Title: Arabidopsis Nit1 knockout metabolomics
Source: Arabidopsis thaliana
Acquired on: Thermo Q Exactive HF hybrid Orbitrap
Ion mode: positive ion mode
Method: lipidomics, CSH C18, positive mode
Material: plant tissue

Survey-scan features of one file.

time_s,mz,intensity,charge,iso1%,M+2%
701,217.195,1.2e6,-,-,-
701,247.242,1.2e6,-,-,-
701,285.258,1.2e6,-,-,-
701,181.427,1.2e6,-,-,-
701,360.828,1.1e6,-,-,-
701,245.227,9.4e5,-,-,-
701,751.709,8.1e5,-,-,-
701,737.695,7.5e5,-,-,-
701,271.242,7.2e5,-,-,-
701,301.289,6.9e5,-,-,-
701,159.117,6.2e5,-,-,-
701,131.086,5.3e5,-,-,-
701,133.101,1.6e6,-,-,-
701,708.674,1.4e6,1,19,-
701,745.627,1.1e6,-,-,-
701,201.164,1.0e6,-,-,-
701,261.258,8.2e5,-,-,-
701,367.336,6.7e5,-,-,-
701,304.210,1.1e6,-,-,-
702,746.631,5.8e5,-,-,-
704,886.838,7.6e5,1,77,-
705,214.145,3.7e5,-,-,-
705,214.954,2.7e5,-,-,-
705,217.968,2.7e5,-,-,-
706,226.952,7.9e5,-,-,-
706,216.923,8.1e5,-,-,-
706,978.903,4.3e5,1,74,-
706,135.084,3.7e5,-,-,-
706,218.920,3.1e5,-,-,-
707,131.163,3.0e6,-,-,-
707,130.162,5.4e5,-,-,-
707,214.033,3.8e5,-,-,-
708,874.838,4.1e5,1,70,-
708,308.208,2.8e5,-,-,-
708,258.150,2.8e5,-,-,-
708,383.368,2.7e5,-,-,-
708,414.270,1.2e6,-,-,-
708,579.294,4.8e5,-,-,-
708,545.509,4.2e5,1,47,-
708,879.794,3.0e5,1,82,-
710,124.087,2.7e5,-,-,-
710,908.866,7.2e5,1,55,21
711,214.953,2.7e5,-,-,-
711,302.145,2.6e6,-,-,-
713,435.322,4.3e5,1,23,-
714,324.217,8.2e5,-,-,-
714,317.115,6.4e5,-,-,-
714,663.454,3.9e5,-,-,-
714,303.147,3.7e5,-,-,-
714,276.199,3.6e5,-,-,-
714,279.136,2.8e5,-,-,-
715,982.278,3.9e5,-,-,-
715,981.279,3.0e5,-,-,-
715,194.121,2.7e5,-,-,-
716,214.106,7.2e5,-,-,-
716,217.969,2.9e5,-,-,-
716,163.133,1.9e6,-,-,-
716,214.955,2.7e5,-,-,-
716,214.031,3.1e5,-,-,-
717,1127.063,1.1e6,1,97,36
717,149.017,4.2e5,-,-,-
717,131.163,3.1e6,-,-,-
718,369.352,1.3e6,1,34,-
718,914.870,1.2e6,1,75,-
718,954.902,5.7e5,1,65,28
718,752.728,3.4e5,1,51,-
719,1017.787,5.0e5,2,168,-
720,545.509,4.1e5,-,-,-
720,936.895,2.7e5,-,-,-
721,214.148,3.9e5,-,-,-
721,210.316,2.8e5,-,-,-
721,1054.799,1.6e6,2,121,-
721,1054.298,6.3e5,-,-,-
722,130.161,5.9e5,-,-,-
722,1025.314,5.0e5,2,74,-
723,130.164,2.9e5,-,-,-
723,1091.808,1.4e6,2,159,-
723,1091.308,5.5e5,-,-,-
723,214.109,4.1e5,-,-,-
723,213.231,3.0e5,-,-,-
723,214.953,2.7e5,-,-,-
724,1061.823,4.7e5,2,121,-
724,229.109,2.8e5,-,-,-
725,214.955,3.1e5,-,-,-
725,191.071,3.0e6,1,11,-
725,1099.332,1.2e6,2,97,-
725,1195.126,8.0e5,1,93,-
725,947.857,6.2e5,-,-,-
725,121.029,5.3e5,-,-,-
725,210.084,4.6e5,-,-,-
725,339.346,2.8e5,-,-,-
726,613.572,5.9e5,1,63,-
726,1165.326,1.9e6,2,189,-
726,1136.843,8.2e5,-,-,-
727,142.997,2.9e5,-,-,-
728,214.106,7.0e5,-,-,-
728,1174.851,5.2e5,1,50,-
728,1173.351,4.5e5,2,128,-
728,214.033,4.3e5,-,-,-
728,535.431,8.8e5,-,-,-
